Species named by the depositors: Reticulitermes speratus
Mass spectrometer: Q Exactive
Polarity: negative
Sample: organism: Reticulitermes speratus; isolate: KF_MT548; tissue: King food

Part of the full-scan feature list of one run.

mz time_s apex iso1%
351.870 1105 4.8e4 -
337.864 1105 4.1e4 -
342.857 1105 3.9e4 -
455.790 1105 3.2e4 -
338.876 1105 3.1e4 -
381.861 1105 2.5e4 -
484.793 1105 2.2e4 -
299.962 1105 2.2e4 -
450.870 1105 2.2e4 -
346.866 1105 2.1e4 -
488.831 1105 2.0e4 -
348.872 1105 1.9e4 -
229.938 1105 1.6e4 -
383.859 1105 1.6e4 -
339.860 1105 1.5e4 -
313.056 1105 1.4e4 -
464.805 1105 1.2e4 -
523.853 1105 1.2e4 -
572.794 1105 1.1e4 -
462.807 1105 1.1e4 -
423.839 1105 9.6e3 -
283.914 1105 8.7e3 -
385.882 1105 8.4e3 -
278.887 1107 9.4e3 -
416.849 1109 5.4e4 -
503.786 1109 5.4e4 -
504.784 1109 5.2e4 -
432.823 1109 4.7e4 -
505.805 1109 4.4e4 -
379.866 1109 3.1e4 -
290.855 1109 2.9e4 -
521.815 1109 2.4e4 -
344.867 1109 2.3e4 -
568.775 1109 2.2e4 -
360.883 1109 2.0e4 -
566.776 1109 1.8e4 -
392.871 1109 1.8e4 -
412.855 1109 1.5e4 -
582.750 1109 1.5e4 -
342.827 1109 9.2e3 -
340.838 1111 1.7e4 -
478.782 1111 1.1e4 -
259.921 1111 8.3e3 -
308.866 1113 1.3e4 -
372.904 1118 9.5e3 -
349.244 1119 8.5e3 -
500.211 1121 2.6e4 28
524.983 1126 4.5e4 -
469.783 1126 4.0e4 -
500.788 1126 3.9e4 -
280.984 1126 3.2e4 -
332.862 1126 2.9e4 -
332.924 1126 2.6e4 -
277.013 1126 2.4e4 -
346.876 1126 2.1e4 -
264.874 1126 1.9e4 -
239.130 1126 1.7e4 -
303.915 1127 5.4e4 -
427.844 1127 1.0e4 -
476.834 1127 8.9e3 -
522.780 1127 8.6e3 -
310.995 1127 8.0e3 -
353.308 1129 1.2e4 -
285.245 1129 8.6e3 -
372.904 1130 1.2e4 -
641.432 1133 2.7e4 46
335.864 1136 7.7e4 -
340.856 1136 6.2e4 -
507.802 1136 5.6e4 -
334.865 1136 4.1e4 -
386.844 1136 2.9e4 -
351.870 1136 2.9e4 -
484.793 1136 2.4e4 -
308.866 1136 2.3e4 -
549.784 1136 1.7e4 -
229.938 1136 1.6e4 -
558.799 1136 1.5e4 -
347.874 1136 1.4e4 -
341.882 1136 1.3e4 -
478.781 1136 1.3e4 -
366.871 1136 1.0e4 -
425.845 1136 9.4e3 -
602.797 1136 9.3e3 -
308.907 1136 9.2e3 -
457.786 1136 8.9e3 -
362.867 1136 8.5e3 -
241.947 1136 8.1e3 -
483.798 1140 1.7e4 -
542.825 1141 9.0e3 -
349.869 1143 8.0e4 16
366.908 1143 7.2e4 -
350.860 1143 7.0e4 -
466.792 1143 5.8e4 -
379.866 1143 4.4e4 -
505.805 1143 3.6e4 22
432.823 1143 3.6e4 28
290.856 1143 2.3e4 -
566.776 1143 1.9e4 -
321.874 1143 1.8e4 -
582.749 1143 1.6e4 -
360.883 1143 1.4e4 -
338.876 1143 1.4e4 -
344.867 1143 1.4e4 -
462.807 1143 1.0e4 -
550.760 1143 9.6e3 -
336.881 1143 8.6e3 -
342.827 1143 8.2e3 -
575.791 1143 8.0e3 -
482.793 1145 2.8e4 -
466.820 1145 2.1e4 -
574.773 1145 1.4e4 -
256.922 1145 1.1e4 -
408.826 1145 1.0e4 -
411.871 1145 8.6e3 -
459.808 1147 3.4e4 -
534.809 1147 1.5e4 -
350.913 1147 1.3e4 -
634.743 1147 1.3e4 -
326.832 1147 1.2e4 -
421.841 1147 9.1e3 -
291.885 1148 8.8e3 -
486.816 1153 1.1e4 -
560.796 1153 8.3e3 -
408.872 1153 8.3e3 -
332.851 1155 8.5e3 -
348.861 1158 6.6e4 -
509.801 1158 6.6e4 -
390.873 1158 6.4e4 -
512.798 1158 6.0e4 -
366.908 1158 4.9e4 -
350.860 1158 3.8e4 -
503.787 1158 2.0e4 -
363.958 1160 8.4e3 -
469.229 1162 5.0e4 -
514.227 1162 3.2e4 -
475.248 1162 2.4e4 -
453.257 1162 1.8e4 -
537.217 1162 1.4e4 -
459.273 1162 1.2e4 -
471.229 1162 1.1e4 -
400.838 1165 9.3e3 -
358.854 1166 5.5e4 -
605.740 1166 8.6e3 -
419.111 1171 1.4e4 -
653.432 1176 1.8e4 56
421.108 1176 1.4e4 -
555.802 1176 1.2e4 -
380.846 1176 9.0e3 -
439.891 1176 8.4e3 -
578.792 1178 1.1e4 -
588.769 1178 1.0e4 -
467.844 1178 8.4e3 -
299.261 1178 8.2e3 -
343.882 1178 8.2e3 -
440.888 1179 9.3e3 -
423.105 1179 8.3e3 -
333.941 1181 1.0e4 -
437.861 1181 8.2e3 -
242.945 1184 7.1e4 -
478.856 1184 2.4e4 -
364.872 1184 2.2e4 -
432.860 1184 1.6e4 -
496.830 1184 1.1e4 -
378.920 1184 1.1e4 -
546.844 1184 9.7e3 -
442.886 1184 9.7e3 -
608.814 1184 9.2e3 -
442.816 1186 2.4e4 -
492.808 1186 1.3e4 -
624.788 1186 1.3e4 -
462.882 1186 1.2e4 -
527.796 1186 1.0e4 -
396.893 1186 9.3e3 -
453.790 1186 8.2e3 -
259.921 1186 8.1e3 -
430.838 1188 9.4e3 -
445.834 1188 9.4e3 -
511.795 1189 3.5e4 -
469.784 1189 2.3e4 -
539.828 1189 1.3e4 -
562.818 1190 1.2e4 -
350.860 1195 7.8e4 -
390.873 1195 6.2e4 -
337.864 1195 5.2e4 -
342.856 1195 4.7e4 -
504.784 1195 4.3e4 -
503.788 1195 3.7e4 -
232.933 1195 3.4e4 -
356.833 1195 3.4e4 -
432.823 1195 3.3e4 -
455.790 1195 2.7e4 -
327.958 1195 2.7e4 -
262.913 1195 2.7e4 -
361.892 1195 2.6e4 -
379.866 1195 2.6e4 -
379.158 1195 2.2e4 -
381.863 1195 2.1e4 -
543.768 1195 2.1e4 -
523.778 1195 2.0e4 -
264.032 1195 2.0e4 -
359.976 1195 1.9e4 -
556.818 1195 1.8e4 -
566.777 1195 1.7e4 -
342.009 1195 1.7e4 -
521.815 1195 1.6e4 -
336.881 1195 1.6e4 -
593.764 1195 1.6e4 -
409.870 1195 1.4e4 -
434.896 1195 1.4e4 -
281.005 1195 1.2e4 -
379.842 1195 1.2e4 -
263.867 1195 1.1e4 -
355.324 1199 9.2e3 -
416.886 1201 1.1e4 -
469.784 1203 1.9e4 -
372.902 1203 8.4e3 -
444.815 1206 1.1e4 -
282.908 1209 8.6e3 -
491.827 1211 8.4e3 -
448.834 1212 9.9e3 -
286.866 1213 8.4e3 -
358.924 1215 1.1e4 -
500.848 1217 8.9e3 -
409.148 1217 8.7e3 -
739.410 1219 5.1e4 41
723.435 1219 3.9e4 38
672.438 1219 2.2e4 -
645.419 1219 1.4e4 -
646.180 1225 1.6e4 -
655.205 1225 1.5e4 -
229.072 1225 9.7e3 -
399.331 1226 8.1e4 -
553.269 1226 7.2e4 -
568.234 1226 7.1e4 -
469.305 1226 6.9e4 28
496.253 1226 6.1e4 -
550.230 1226 5.8e4 25
749.611 1226 5.7e4 -
498.251 1226 5.1e4 -
490.218 1226 4.8e4 25
764.568 1226 4.5e4 -
393.298 1226 4.1e4 -
438.247 1226 3.9e4 -
591.236 1226 3.8e4 -
521.276 1226 3.5e4 -
539.211 1226 2.8e4 -
652.198 1226 2.8e4 -
456.276 1226 2.5e4 -
607.207 1226 2.4e4 -
517.237 1226 2.1e4 -
605.179 1226 2.1e4 -
669.177 1226 2.0e4 -
498.233 1226 1.9e4 -
344.981 1226 1.8e4 -
617.176 1226 1.6e4 -
398.334 1226 1.6e4 -
493.824 1226 1.2e4 -
603.181 1226 1.2e4 -
311.225 1226 1.1e4 -
648.179 1226 1.0e4 -
298.248 1226 8.9e3 -
653.205 1229 4.1e4 -
429.257 1229 3.9e4 -
575.261 1229 3.0e4 -
637.230 1229 2.5e4 -
668.171 1229 2.3e4 -
431.253 1229 2.0e4 -
601.180 1229 1.7e4 -
521.217 1229 1.5e4 -
249.151 1229 1.4e4 -
634.192 1229 1.3e4 -
445.220 1229 1.3e4 -
411.010 1229 9.7e3 -
434.168 1229 9.0e3 -
540.826 1235 2.0e4 -
340.838 1235 1.1e4 -
537.752 1235 1.1e4 -
608.815 1235 9.4e3 -
324.910 1235 9.2e3 -
469.798 1235 8.7e3 -
408.846 1235 8.2e3 -
466.333 1238 1.6e4 -
308.859 1238 9.3e3 -
343.896 1243 1.0e4 -
459.808 1244 2.9e4 -
456.864 1244 2.5e4 -
521.778 1244 1.8e4 -
437.818 1244 1.2e4 -
534.809 1244 9.5e3 -
491.829 1244 8.8e3 -
585.824 1244 8.1e3 -
476.834 1244 8.1e3 -
348.861 1245 5.4e4 -
511.796 1245 4.6e4 -
500.788 1245 3.9e4 -
469.784 1245 3.3e4 -
527.795 1245 8.8e3 -
523.779 1247 9.4e3 -
453.824 1247 9.4e3 -
563.132 1247 8.4e3 -
372.904 1247 8.2e3 -
321.874 1250 8.6e3 -
291.885 1255 8.7e3 -
377.847 1257 1.4e4 -
542.825 1257 8.7e3 -
589.767 1257 8.6e3 -
353.308 1258 1.0e4 -
326.906 1263 6.8e4 -
488.812 1263 4.4e4 -
609.405 1263 2.0e4 -
367.249 1263 1.2e4 -
383.223 1263 1.0e4 -
646.781 1263 9.1e3 -
324.848 1263 8.7e3 -
502.783 1264 8.4e4 -
656.719 1264 7.5e4 -
557.837 1264 6.7e4 -
498.789 1264 6.0e4 -
509.801 1264 2.9e4 -
572.774 1264 1.8e4 -
595.758 1264 1.4e4 -
420.824 1264 1.2e4 -
351.188 1264 1.2e4 -
417.858 1264 9.9e3 -
450.870 1264 9.0e3 -
393.821 1264 8.6e3 -
353.186 1264 8.5e3 -
582.750 1264 8.4e3 -
539.791 1266 6.2e4 -
390.873 1266 4.8e4 -
507.801 1266 4.1e4 -
366.908 1266 3.4e4 -
350.860 1266 2.7e4 -
513.797 1266 2.2e4 -
432.823 1266 2.1e4 -
505.804 1266 1.8e4 -
274.860 1266 1.2e4 -
379.867 1266 1.0e4 -
290.855 1266 9.5e3 -
360.883 1266 9.2e3 -
521.814 1266 8.5e3 -
556.800 1272 2.4e4 -
546.844 1272 1.3e4 -
640.763 1272 1.3e4 -
617.772 1272 1.2e4 -
337.879 1272 8.8e3 -
511.796 1274 4.7e4 -
341.882 1274 1.1e4 -
342.120 1274 9.1e3 -
383.319 1277 3.7e4 25
591.767 1277 8.4e3 -
655.164 1280 1.6e4 56
313.080 1282 8.5e3 -
233.948 1282 8.2e3 -
400.912 1283 8.1e3 -
497.120 1287 2.7e4 -
419.177 1287 2.6e4 -
355.183 1287 2.4e4 -
421.174 1287 1.9e4 -
499.118 1287 1.6e4 -
482.793 1287 1.3e4 -
475.782 1287 1.1e4 -
350.913 1287 9.5e3 -
435.151 1288 2.4e4 -
437.148 1288 1.6e4 -
542.118 1288 1.3e4 -
481.148 1288 1.0e4 -
409.148 1288 9.2e3 -
501.117 1288 8.1e3 -
656.719 1290 6.2e4 -
494.793 1290 5.7e4 -
366.908 1290 5.7e4 -
335.864 1290 5.4e4 -
350.860 1290 4.7e4 -
340.856 1290 3.1e4 -
506.784 1290 2.4e4 -
566.777 1290 2.2e4 -
334.865 1290 2.2e4 -
351.870 1290 1.8e4 -
308.866 1290 1.7e4 -
353.898 1290 1.5e4 -
484.793 1290 1.5e4 -
422.823 1290 1.5e4 -
379.867 1290 1.5e4 -
221.025 1290 1.4e4 -
455.789 1290 1.3e4 -
228.961 1290 1.1e4 -
523.854 1290 1.1e4 -
338.877 1290 9.0e3 -
434.822 1290 8.9e3 -
348.861 1291 5.0e4 -
255.234 1291 1.5e4 -
421.108 1291 1.5e4 -
442.169 1291 1.4e4 -
440.795 1291 1.2e4 -
306.910 1291 1.2e4 -
540.275 1291 1.1e4 -
496.161 1291 1.0e4 -
313.240 1291 1.0e4 -
333.897 1291 9.6e3 -
